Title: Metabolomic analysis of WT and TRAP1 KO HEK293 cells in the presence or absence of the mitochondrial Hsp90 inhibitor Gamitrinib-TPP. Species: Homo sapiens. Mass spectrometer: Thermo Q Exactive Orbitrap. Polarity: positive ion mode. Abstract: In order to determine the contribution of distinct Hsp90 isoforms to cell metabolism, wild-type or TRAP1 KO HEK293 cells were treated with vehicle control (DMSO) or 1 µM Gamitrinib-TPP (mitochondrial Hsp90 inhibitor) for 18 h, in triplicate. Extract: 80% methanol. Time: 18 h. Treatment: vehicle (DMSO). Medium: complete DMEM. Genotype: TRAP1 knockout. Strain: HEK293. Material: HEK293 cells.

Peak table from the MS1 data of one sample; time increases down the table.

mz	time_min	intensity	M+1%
335.945	18.93	2.2e4	-
322.910	18.96	1.2e5	-
204.045	18.96	7.7e4	-
278.903	18.96	5.3e4	-
245.071	18.96	3.6e4	-
276.962	18.96	2.2e4	-
262.982	18.96	1.6e4	-
230.231	18.96	1.5e4	-
165.051	20.81	2.6e5	11
186.995	20.81	2.6e5	-
158.013	20.81	2.4e5	-
98.071	20.81	2.2e5	-
107.967	20.81	1.9e5	-
101.096	20.81	1.7e5	-
222.005	20.81	1.4e5	-
262.982	20.81	1.4e5	-
199.039	20.81	1.1e5	-
223.064	20.81	1.1e5	-
180.978	20.81	1.0e5	-
198.989	20.81	9.9e4	-
87.081	20.81	8.9e4	-
241.050	20.81	7.7e4	-
142.035	20.81	7.7e4	-
200.023	20.81	7.2e4	-
129.127	20.81	6.0e4	-
206.028	20.81	6.0e4	-
192.945	20.81	5.8e4	-
218.034	20.81	5.8e4	-
71.086	20.81	5.5e4	-
247.004	20.81	5.4e4	-
199.001	20.81	5.3e4	-
90.073	20.81	4.9e4	-
222.055	20.81	4.8e4	-
184.003	20.81	4.6e4	-
140.068	20.81	4.4e4	-
146.165	20.81	4.3e4	-
202.014	20.81	3.8e4	-
202.056	20.81	3.7e4	-
225.072	20.81	3.6e4	-
98.975	20.81	3.6e4	-
225.030	20.81	3.6e4	-
112.112	20.81	3.2e4	-
100.063	20.81	2.8e4	-
196.004	20.81	2.5e4	-
200.997	20.81	2.3e4	-
209.052	20.81	1.9e4	-
85.084	20.81	1.8e4	-
168.026	20.81	1.6e4	-
73.047	20.81	1.5e4	-
142.948	20.83	2.5e5	-
118.086	20.83	1.9e5	5
212.095	20.83	1.8e5	-
297.082	20.83	1.0e5	-
164.930	20.83	1.0e5	-
171.113	20.83	7.6e4	-
183.062	20.83	6.2e4	-
102.055	20.83	6.1e4	-
81.045	20.83	6.0e4	-
234.077	20.83	5.5e4	-
176.023	20.83	5.0e4	-
112.051	20.83	4.6e4	-
247.094	20.83	4.4e4	-
123.079	20.83	4.3e4	-
218.984	20.83	2.7e4	-
274.932	20.83	2.6e4	-
125.071	20.83	2.4e4	-
206.078	20.83	2.1e4	-
137.082	20.83	2.1e4	-
156.990	20.83	2.1e4	-
158.922	20.83	2.0e4	-
149.082	20.83	1.9e4	-
262.907	20.86	3.2e4	-
215.158	20.88	3.9e4	-
229.228	20.88	3.6e4	-
85.076	20.93	5.0e4	-
173.006	20.93	2.5e4	-
151.024	20.93	2.0e4	-
158.154	20.95	1.7e5	-
136.062	20.95	1.5e5	-
147.076	20.95	1.0e5	-
130.050	20.95	9.8e4	6
156.077	20.95	6.4e4	-
130.159	20.95	6.0e4	11
347.954	20.95	4.4e4	-
269.976	20.95	4.3e4	-
147.113	20.95	4.0e4	-
133.061	20.95	2.8e4	-
140.032	20.95	2.5e4	-
329.005	20.95	2.1e4	-
240.925	20.95	2.1e4	-
128.118	20.95	2.0e4	-
128.071	20.95	1.9e4	-
352.909	20.95	1.9e4	-
327.008	20.95	1.7e4	-
145.097	20.97	5.5e4	10
74.096	20.97	2.1e4	-
126.103	20.97	1.9e4	-
168.050	20.97	1.8e4	-
120.066	20.97	1.7e4	-
117.066	20.97	1.5e4	-
75.055	20.97	1.5e4	-
102.055	20.99	1.7e5	4
83.060	20.99	5.2e4	-
87.092	20.99	3.2e4	-
118.050	20.99	2.7e4	-
101.071	20.99	2.6e4	-
84.044	20.99	2.4e4	-
126.016	20.99	1.9e4	-
76.039	20.99	1.8e4	-
130.050	21.04	1.3e5	-
148.060	21.04	5.9e4	-
132.102	21.04	2.2e4	-
130.086	21.04	2.1e4	-
158.154	21.11	1.7e5	-
114.091	21.13	2.3e5	7
102.055	21.13	1.7e5	-
84.081	21.13	8.1e4	-
118.086	21.13	6.0e4	-
104.071	21.13	5.6e4	-
107.967	21.13	2.9e4	-
81.045	21.13	2.9e4	-
74.096	21.13	2.8e4	-
87.092	21.13	2.4e4	-
104.992	21.13	2.3e4	-
118.050	21.13	2.3e4	-
74.060	21.13	2.1e4	-
87.080	21.13	2.0e4	-
76.039	21.13	1.9e4	-
98.096	21.13	1.7e4	-
100.063	21.13	1.6e4	-
116.071	21.13	1.5e4	-
118.086	21.27	3.6e4	-
114.073	21.29	3.8e4	-
149.023	21.29	1.5e4	-
123.079	21.32	1.6e4	-
124.087	21.34	2.6e5	-
147.076	21.34	6.2e4	-
118.086	21.34	5.1e4	3
84.081	21.34	4.6e4	-
83.060	21.34	3.6e4	-
84.044	21.34	3.1e4	-
104.992	21.34	2.0e4	-
120.066	21.34	2.0e4	-
107.967	21.34	1.8e4	-
90.055	21.34	1.6e4	-
103.087	21.34	1.5e4	-
308.091	21.41	2.8e4	-
223.075	21.41	1.7e4	-
425.931	21.41	1.6e4	-
352.909	21.41	1.6e4	-
327.008	21.43	1.7e4	-
125.071	21.43	1.5e4	-
214.090	21.45	4.4e4	-
169.079	21.45	2.9e4	-
140.002	21.47	8.0e4	-
165.051	21.47	3.6e4	-
228.232	21.47	2.3e4	-
144.113	21.49	2.2e5	-
195.135	21.49	1.4e5	-
79.029	21.49	7.4e4	-
221.184	21.49	5.0e4	-
124.051	21.52	2.6e5	-
120.056	21.52	2.2e5	-
124.077	21.52	1.8e5	-
108.056	21.52	1.7e5	-
96.068	21.52	1.7e5	-
101.066	21.52	1.5e5	-
150.090	21.52	1.2e5	-
169.085	21.52	1.1e5	-
164.093	21.52	9.8e4	-
373.322	21.52	9.4e4	-
151.061	21.52	7.5e4	-
139.062	21.52	7.0e4	-
157.080	21.52	4.8e4	-
172.097	21.52	4.4e4	-
177.077	21.54	5.9e4	-
462.146	21.54	3.9e4	-
124.078	21.56	2.0e5	-
281.050	21.56	1.7e5	-
159.157	21.56	1.7e5	-
250.191	21.56	1.6e5	-
162.090	21.56	1.5e5	-
136.125	21.56	1.4e5	-
99.100	21.56	1.3e5	-
236.176	21.56	1.3e5	-
166.123	21.56	1.0e5	-
155.107	21.56	8.8e4	-
235.204	21.56	8.2e4	-
138.090	21.56	7.3e4	-
185.117	21.56	3.9e4	-
191.093	21.56	2.3e4	-
124.094	21.58	2.6e5	-
183.124	21.58	2.6e5	-
141.091	21.58	2.4e5	-
142.948	21.58	2.4e5	-
90.055	21.58	2.3e5	-
105.066	21.58	2.2e5	-
100.076	21.58	2.2e5	-
181.108	21.58	2.1e5	-
165.077	21.58	2.1e5	-
